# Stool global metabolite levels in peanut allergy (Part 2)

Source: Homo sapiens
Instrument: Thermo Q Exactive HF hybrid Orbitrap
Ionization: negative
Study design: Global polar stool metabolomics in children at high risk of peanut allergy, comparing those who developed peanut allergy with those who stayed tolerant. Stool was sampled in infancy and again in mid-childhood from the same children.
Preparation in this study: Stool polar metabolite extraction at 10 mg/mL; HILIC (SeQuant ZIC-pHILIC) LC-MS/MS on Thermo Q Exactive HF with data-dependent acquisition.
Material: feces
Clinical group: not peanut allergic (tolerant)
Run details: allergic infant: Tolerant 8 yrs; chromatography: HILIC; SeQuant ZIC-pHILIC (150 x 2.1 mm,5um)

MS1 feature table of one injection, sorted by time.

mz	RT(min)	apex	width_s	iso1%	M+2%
171.1018	4.20	7.6e4	21	-	-
91.0390	4.22	1.7e5	10	-	-
453.3220	4.22	1.0e5	43	-	-
114.9354	4.22	9.9e4	8	-	-
101.0209	4.22	8.9e4	36	-	-
116.0705	4.22	8.7e4	9	-	-
255.0799	4.22	7.3e4	8	-	-
180.0149	4.25	1.2e5	31	-	-
245.0819	4.25	9.1e4	8	-	-
223.0607	4.25	9.0e4	21	-	-
163.1042	4.25	7.5e4	18	-	-
80.0104	4.25	7.2e4	9	-	-
266.1034	4.25	7.1e4	6	-	-
189.0762	4.25	3.9e4	24	-	-
199.0606	4.27	2.4e5	33	-	-
109.0286	4.27	2.1e5	15	-	-
166.0537	4.27	2.0e5	34	-	-
167.0707	4.27	1.4e5	17	-	-
166.0979	4.27	1.3e5	22	-	-
167.0341	4.27	1.0e5	8	-	-
229.1189	4.27	9.8e4	13	-	-
199.1082	4.27	7.8e4	6	-	-
199.0969	4.27	7.6e4	22	-	-
135.0733	4.29	1.7e5	19	-	-
138.0549	4.29	1.2e5	12	-	-
197.0923	4.29	1.1e5	9	-	-
128.0832	4.29	1.1e5	13	-	-
87.0438	4.29	9.1e4	12	-	-
143.0706	4.29	9.1e4	9	-	-
359.1167	4.29	7.6e4	8	-	-
303.6544	4.29	7.5e4	5	-	-
86.3650	4.29	5.9e4	13	-	-
111.0191	4.29	3.6e4	16	-	-
96.2250	4.29	3.5e4	27	-	-
184.4836	4.29	3.5e4	10	-	-
86.3666	4.29	3.4e4	34	-	-
154.0868	4.31	2.3e5	16	-	-
101.0716	4.31	1.4e5	28	-	-
101.0797	4.31	1.4e5	9	-	-
201.0762	4.31	8.5e4	12	-	-
315.1812	4.31	6.3e4	11	-	-
349.1297	4.31	6.1e4	10	-	-
249.7159	4.31	5.6e4	19	-	-
135.0722	4.33	2.4e5	17	-	-
166.0809	4.33	1.5e5	10	-	-
287.0777	4.33	1.5e5	14	-	-
241.0722	4.33	1.4e5	24	-	-
189.0054	4.33	8.6e4	5	-	-
223.0970	4.33	8.2e4	5	-	-
172.0974	4.33	7.9e4	15	-	-
107.8831	4.33	7.4e4	18	-	-
80.9646	4.33	6.0e4	5	-	-
86.3670	4.33	5.4e4	25	-	-
322.1486	4.35	2.0e5	70	-	-
143.1070	4.35	1.5e5	25	-	-
157.1226	4.35	1.5e5	15	-	-
116.0708	4.35	1.3e5	20	-	-
215.0489	4.35	9.4e4	27	-	-
215.1394	4.35	8.9e4	9	-	-
421.2591	4.35	8.2e4	14	-	-
251.0558	4.35	7.9e4	13	-	-
329.0891	4.35	7.7e4	8	-	-
194.0813	4.35	7.6e4	5	-	-
253.0717	4.35	7.1e4	4	-	-
198.0803	4.35	4.4e4	12	-	-
132.0446	4.35	3.6e4	15	-	-
180.0155	4.37	1.4e5	13	-	-
374.0795	4.37	8.9e4	10	-	-
225.0762	4.37	3.4e4	36	-	-
135.0155	4.39	2.5e5	24	-	-
91.0384	4.39	2.2e5	16	-	-
229.5820	4.39	9.5e4	19	-	-
211.0606	4.39	7.3e4	10	-	-
93.0002	4.39	6.6e4	24	-	-
466.2916	4.39	5.6e4	6	-	-
257.0670	4.39	3.6e4	27	-	-
128.0834	4.41	1.4e5	16	-	-
190.0537	4.41	1.3e5	26	-	-
100.8380	4.41	1.1e5	25	-	-
203.1283	4.41	1.1e5	28	-	-
101.2822	4.41	1.1e5	25	-	-
199.1697	4.41	7.1e4	11	-	-
121.7858	4.41	5.9e4	14	-	-
94.0289	4.41	5.5e4	7	-	-
77.9428	4.41	3.8e4	25	-	-
240.6105	4.41	3.8e4	18	-	-
227.0556	4.43	2.0e5	22	-	-
215.0919	4.43	9.8e4	6	-	-
201.1126	4.43	9.7e4	9	-	-
212.0922	4.43	7.8e4	17	-	-
149.0886	4.43	6.7e4	8	-	-
100.7434	4.43	6.6e4	6	-	-
346.0926	4.43	3.4e4	17	-	-
100.9860	4.46	2.0e5	7	-	-
91.0697	4.46	1.8e5	31	-	-
229.1439	4.46	1.6e5	49	-	-
162.9021	4.46	1.2e5	12	-	-
127.0757	4.46	1.0e5	10	-	-
138.0551	4.46	1.0e5	7	-	-
96.9687	4.46	9.6e4	24	-	-
129.0548	4.46	8.1e4	8	-	-
332.1613	4.46	7.6e4	7	-	-
150.5981	4.46	6.4e4	6	-	-
249.3847	4.48	2.0e5	26	-	-
229.0712	4.48	1.4e5	23	-	-
234.0803	4.48	7.4e4	17	-	-
161.0812	4.48	6.6e4	10	-	-
210.0768	4.48	6.4e4	19	-	-
135.0165	4.50	1.8e5	6	-	-
91.0385	4.50	1.6e5	8	-	-
303.1527	4.50	1.5e5	18	-	-
125.0347	4.50	1.4e5	12	-	-
209.0814	4.50	1.2e5	41	-	-
236.0925	4.50	1.1e5	8	-	-
194.0452	4.50	9.1e4	31	-	-
157.0499	4.50	8.1e4	5	-	-
107.8784	4.50	4.9e4	21	-	-
144.9747	4.52	2.3e5	26	-	-
214.0013	4.52	1.4e5	26	-	-
381.2277	4.52	1.3e5	27	-	-
222.0907	4.52	1.2e5	20	-	-
230.1392	4.52	1.1e5	16	-	-
182.0563	4.52	1.0e5	21	-	-
166.0502	4.52	9.5e4	8	-	-
262.0693	4.52	9.4e4	26	-	-
257.1754	4.52	9.0e4	17	-	-
183.0491	4.52	8.7e4	26	-	-
265.1444	4.52	8.6e4	18	-	-
171.0291	4.52	8.0e4	21	-	-
245.0663	4.52	7.1e4	15	-	-
295.0816	4.52	6.9e4	6	-	-
211.0971	4.52	6.7e4	12	-	-
257.1392	4.52	6.2e4	16	-	-
241.1078	4.52	5.6e4	12	-	-
307.1382	4.52	4.2e4	48	-	-
96.2275	4.52	4.0e4	36	-	-
316.1268	4.54	1.5e5	49	-	-
220.1783	4.54	1.4e5	17	-	-
243.0294	4.54	1.2e5	18	-	-
182.0568	4.54	1.0e5	23	-	-
87.0438	4.54	1.0e5	7	-	-
127.0392	4.54	7.4e4	20	-	-
159.1020	4.54	6.4e4	6	-	-
123.0441	4.54	5.9e4	16	-	-
129.0912	4.54	5.7e4	13	-	-
169.0501	4.54	5.3e4	16	-	-
189.0299	4.56	1.3e5	29	-	-
201.0398	4.56	7.6e4	24	-	-
305.1508	4.56	7.4e4	7	-	-
381.1125	4.56	6.7e4	8	-	-
111.0191	4.56	6.1e4	7	-	-
277.1552	4.56	5.2e4	6	-	-
104.0672	4.56	5.1e4	12	-	-
155.0891	4.56	3.6e4	11	-	-
86.3607	4.56	3.4e4	20	-	-
239.0557	4.58	1.5e5	39	-	-
113.0347	4.58	1.2e5	16	-	-
245.1027	4.58	9.5e4	33	-	-
117.0547	4.58	7.4e4	5	-	-
260.1581	4.58	7.1e4	26	-	-
228.0874	4.58	6.1e4	6	-	-
375.1699	4.58	5.7e4	22	-	-
148.0396	4.58	5.3e4	20	-	-
299.1862	4.58	5.2e4	16	-	-
271.1557	4.58	4.9e4	9	-	-
245.1393	4.58	4.8e4	10	-	-
609.3291	4.58	4.4e4	22	-	-
114.9353	4.60	9.0e4	9	-	-
169.0611	4.60	8.9e4	10	-	-
171.1017	4.60	8.7e4	17	-	-
174.0221	4.60	6.1e4	13	-	-
85.0283	4.60	5.1e4	5	-	-
304.6625	4.60	4.9e4	25	-	-
122.0319	4.60	4.8e4	11	-	-
125.0349	4.62	2.3e5	20	-	-
149.0602	4.62	1.8e5	19	-	-
73.0284	4.62	1.4e5	25	-	-
153.0546	4.62	8.0e4	17	-	-
120.0677	4.62	7.2e4	11	-	-
123.9013	4.62	7.0e4	12	-	-
115.0392	4.62	6.5e4	15	-	-
80.0106	4.62	6.1e4	7	-	-
306.0984	4.62	5.2e4	10	-	-
333.1454	4.62	5.0e4	34	-	-
187.0969	4.62	4.8e4	13	-	-
259.1451	4.62	4.6e4	21	-	-
270.0981	4.62	4.6e4	13	-	-
205.0713	4.62	4.5e4	5	-	-
300.3537	4.62	3.9e4	9	-	-
241.0826	4.64	1.1e5	23	-	-
607.3138	4.64	8.5e4	25	-	-
172.0970	4.64	7.4e4	9	-	-
304.1608	4.64	7.4e4	16	-	-
116.9337	4.64	7.0e4	10	-	-
171.0659	4.64	6.5e4	13	-	-
333.1707	4.64	5.5e4	14	-	-
105.9348	4.64	5.3e4	6	-	-
230.1028	4.64	5.0e4	10	-	-
214.5029	4.64	4.8e4	6	-	-
279.1244	4.64	4.7e4	5	-	-
74.9896	4.64	4.3e4	34	-	-
246.0073	4.64	4.2e4	21	-	-
129.0548	4.66	8.1e4	17	-	-
137.0235	4.66	4.7e4	10	-	-
186.0765	4.66	4.1e4	19	-	-
146.0240	4.66	3.9e4	10	-	-
121.0753	4.66	3.7e4	27	-	-
93.0179	4.66	3.6e4	15	-	-
189.0399	4.68	1.7e5	17	-	-
150.0965	4.68	1.1e5	17	-	-
101.0494	4.68	9.7e4	5	-	-
167.0347	4.68	8.3e4	10	-	-
152.0822	4.68	7.7e4	5	-	-
174.0481	4.68	7.2e4	23	-	-
96.9689	4.68	6.7e4	23	-	-
278.0668	4.68	5.4e4	20	-	-
315.2173	4.68	4.2e4	16	-	-
127.0392	4.68	4.1e4	5	-	-
176.0377	4.68	3.9e4	20	-	-
114.0550	4.68	3.8e4	14	-	-
203.0920	4.68	3.6e4	27	-	-
124.0395	4.68	3.6e4	15	-	-
145.0398	4.68	3.5e4	15	-	-
255.1599	4.70	8.9e4	16	-	-
273.0615	4.70	7.8e4	30	-	-
171.1020	4.70	6.9e4	22	-	-
116.0709	4.70	5.6e4	7	-	-
130.0865	4.70	5.4e4	25	-	-
175.0969	4.70	4.9e4	17	-	-
215.1031	4.70	4.3e4	22	-	-
166.9564	4.70	4.1e4	16	-	-
439.2699	4.70	3.8e4	26	-	-
307.1379	4.70	3.8e4	9	-	-
204.0693	4.70	3.8e4	13	-	-
279.1349	4.70	3.7e4	10	-	-
200.0923	4.70	3.7e4	23	-	-
173.0811	4.70	3.6e4	9	-	-
198.0403	4.72	2.0e5	24	14	-
144.9748	4.72	1.7e5	27	-	-
106.0401	4.72	1.1e5	10	-	-
185.0449	4.72	1.1e5	38	-	-
103.0663	4.72	7.5e4	11	-	-
175.0609	4.72	5.5e4	5	-	-
399.2162	4.72	4.4e4	7	-	-
83.0239	4.72	3.9e4	6	-	-
269.0929	4.72	3.9e4	26	-	-
137.0237	4.72	3.6e4	11	-	-
126.0550	4.72	3.3e4	17	-	-
115.0756	4.74	1.9e5	14	-	-
166.0812	4.74	1.0e5	20	-	-
100.8192	4.74	7.9e4	7	-	-
302.1451	4.74	7.3e4	25	-	-
127.0394	4.74	5.2e4	10	-	-
88.0395	4.74	4.3e4	9	-	-
121.0398	4.74	4.1e4	8	-	-
143.0707	4.74	4.0e4	6	-	-
256.2362	4.74	3.9e4	27	-	-
202.1080	4.74	3.5e4	20	-	-
240.0332	4.74	3.4e4	6	-	-
170.0813	4.76	6.0e4	25	-	-
320.1559	4.76	5.2e4	10	-	-
167.0458	4.76	5.2e4	12	-	-
159.0291	4.76	4.7e4	19	-	-
127.0757	4.78	1.1e5	15	-	-
190.0540	4.78	5.7e4	6	-	-
120.0197	4.78	5.4e4	7	-	-
103.9980	4.78	4.3e4	18	-	-
167.0451	4.78	3.7e4	10	-	-
152.9858	4.78	3.3e4	11	-	-
170.0819	4.80	5.5e4	22	-	-
105.9351	4.82	4.7e4	15	-	-
159.0296	4.82	4.6e4	7	-	-
166.0815	4.82	4.6e4	7	-	-
126.0552	4.82	3.5e4	10	-	-
113.0234	4.85	8.4e4	14	-	-
149.0602	4.87	1.3e5	8	-	-
169.0981	4.87	6.2e4	5	-	-
195.0656	4.87	5.2e4	34	-	-
172.0614	4.87	4.2e4	5	-	-
131.0341	4.87	3.9e4	17	-	-
214.0019	4.87	3.9e4	9	-	-
143.0707	4.87	3.6e4	17	-	-
84.0080	4.88	2.3e5	51	-	-
152.0821	4.88	1.8e5	24	-	-
83.0127	4.88	1.1e5	17	-	-
172.6119	4.88	7.2e4	24	-	-
143.0339	4.88	5.3e4	6	-	-
256.1300	4.88	5.3e4	13	-	-
90.9702	4.88	4.3e4	27	-	-
114.0673	4.88	4.1e4	12	-	-
90.0266	4.88	3.7e4	7	-	-
157.0864	4.88	3.6e4	12	-	-
269.1391	4.88	3.4e4	15	-	-
229.0804	4.90	2.3e5	72	-	-
158.0816	4.90	1.7e5	10	-	-
180.0659	4.90	1.2e5	30	-	-
125.0349	4.90	1.1e5	7	-	-
215.0375	4.90	5.1e4	11	-	-
605.2981	4.90	4.5e4	23	-	-
252.0876	4.90	4.3e4	27	-	-
246.0765	4.90	4.2e4	20	-	-
186.0768	4.90	4.0e4	12	-	-
113.0599	4.90	3.9e4	13	-	-
166.0504	4.90	3.6e4	15	-	-
161.0813	4.93	1.9e5	31	-	-
198.0772	4.93	1.7e5	11	-	-
151.0504	4.93	1.2e5	12	-	-
113.0236	4.93	9.5e4	16	-	-
385.7108	4.93	4.6e4	25	-	-
218.0290	4.93	4.5e4	11	-	-
225.1352	4.93	4.4e4	11	-	-
106.0400	4.95	1.1e5	7	-	-
129.0549	4.95	9.6e4	24	-	-
172.0972	4.95	6.5e4	12	-	-
99.0440	4.95	6.5e4	37	-	-
166.9570	4.95	6.0e4	17	-	-
229.5823	4.98	1.1e5	6	-	-
120.0197	4.98	9.5e4	22	-	-
172.0606	4.98	9.4e4	13	-	-
154.0868	4.98	7.2e4	7	-	-
183.1019	4.98	6.0e4	12	-	-
266.1032	4.98	5.1e4	13	-	-
298.1292	4.98	5.1e4	9	-	-
151.0507	5.00	1.5e5	11	-	-
213.0763	5.00	1.2e5	19	-	-
201.1126	5.00	1.1e5	30	-	-
138.0545	5.00	1.0e5	12	-	-
251.0557	5.00	8.4e4	6	-	-
226.0713	5.00	8.0e4	14	-	-
90.9702	5.00	7.2e4	8	-	-
283.0826	5.00	6.4e4	4	-	-
211.0717	5.00	3.4e4	7	-	-
210.0402	5.02	1.1e5	29	-	-
174.0220	5.02	1.1e5	15	-	-
199.0968	5.02	8.6e4	6	-	-
243.0871	5.02	8.5e4	6	-	-
115.0390	5.02	8.2e4	15	-	-
123.9012	5.02	7.5e4	4	-	-
214.0715	5.02	7.2e4	7	-	-
143.1062	5.05	1.0e5	8	-	-
202.1275	5.05	1.0e5	8	-	-
115.0756	5.07	1.5e5	20	-	-
87.0755	5.07	1.1e5	12	-	-
241.1437	5.07	1.1e5	11	-	-
174.0227	5.07	9.9e4	18	-	-
142.0323	5.07	9.9e4	20	-	-
87.0881	5.07	9.0e4	21	-	-
163.0861	5.07	8.6e4	22	-	-
363.1085	5.07	8.4e4	11	-	-
85.0284	5.07	6.9e4	8	-	-
166.0536	5.09	2.0e5	39	-	-
91.0542	5.09	1.9e5	7	-	-
181.0498	5.09	1.2e5	13	-	-
384.7024	5.09	1.2e5	18	-	-
161.0448	5.09	9.8e4	28	-	-
424.2785	5.09	8.1e4	9	-	-
107.8784	5.09	7.2e4	29	-	-
197.0925	5.09	3.6e4	15	-	-
138.0549	5.11	2.3e5	32	-	-
135.0444	5.11	2.2e5	11	-	-
196.0606	5.11	1.7e5	26	-	-
199.0606	5.11	1.5e5	5	-	-
157.0499	5.11	1.1e5	29	-	-
347.1132	5.11	1.0e5	11	-	-
107.8838	5.11	9.0e4	12	-	-
121.7913	5.11	5.7e4	13	-	-
289.0928	5.11	5.5e4	11	-	-
272.0863	5.11	3.3e4	20	-	-
257.0663	5.14	1.1e5	20	-	-
245.0662	5.14	9.7e4	11	-	-
270.0477	5.14	4.4e4	11	-	-
77.6551	5.14	3.7e4	13	-	-
138.5689	5.14	3.7e4	18	-	-
193.9942	5.16	1.2e5	15	-	-
197.0448	5.16	1.2e5	10	-	-
249.0875	5.16	4.7e4	22	-	-
225.0874	5.16	3.8e4	11	-	-
117.0548	5.18	2.5e5	15	-	-
115.0754	5.18	1.8e5	9	-	-
190.0171	5.18	1.0e5	16	-	-
142.0326	5.18	6.2e4	22	-	-
73.5553	5.18	3.7e4	8	-	-
99.0441	5.20	1.8e5	19	-	-
171.0289	5.20	1.1e5	9	-	-
77.7607	5.20	1.0e5	14	-	-
121.7869	5.20	1.0e5	14	-	-
324.1085	5.20	6.9e4	10	-	-
77.9429	5.20	5.6e4	26	-	-
77.7938	5.20	5.4e4	26	-	-
120.0676	5.20	5.3e4	31	-	-
77.8275	5.20	5.0e4	8	-	-
77.7718	5.20	4.7e4	8	-	-
77.6878	5.20	4.2e4	15	-	-
341.1962	5.20	3.7e4	8	-	-
150.0962	5.22	2.3e5	30	-	-
73.0283	5.22	1.7e5	6	-	-
121.0286	5.22	1.7e5	11	-	-
90.0516	5.22	1.2e5	17	-	-
77.7620	5.22	5.0e4	13	-	-
171.1019	5.24	1.5e5	14	-	-
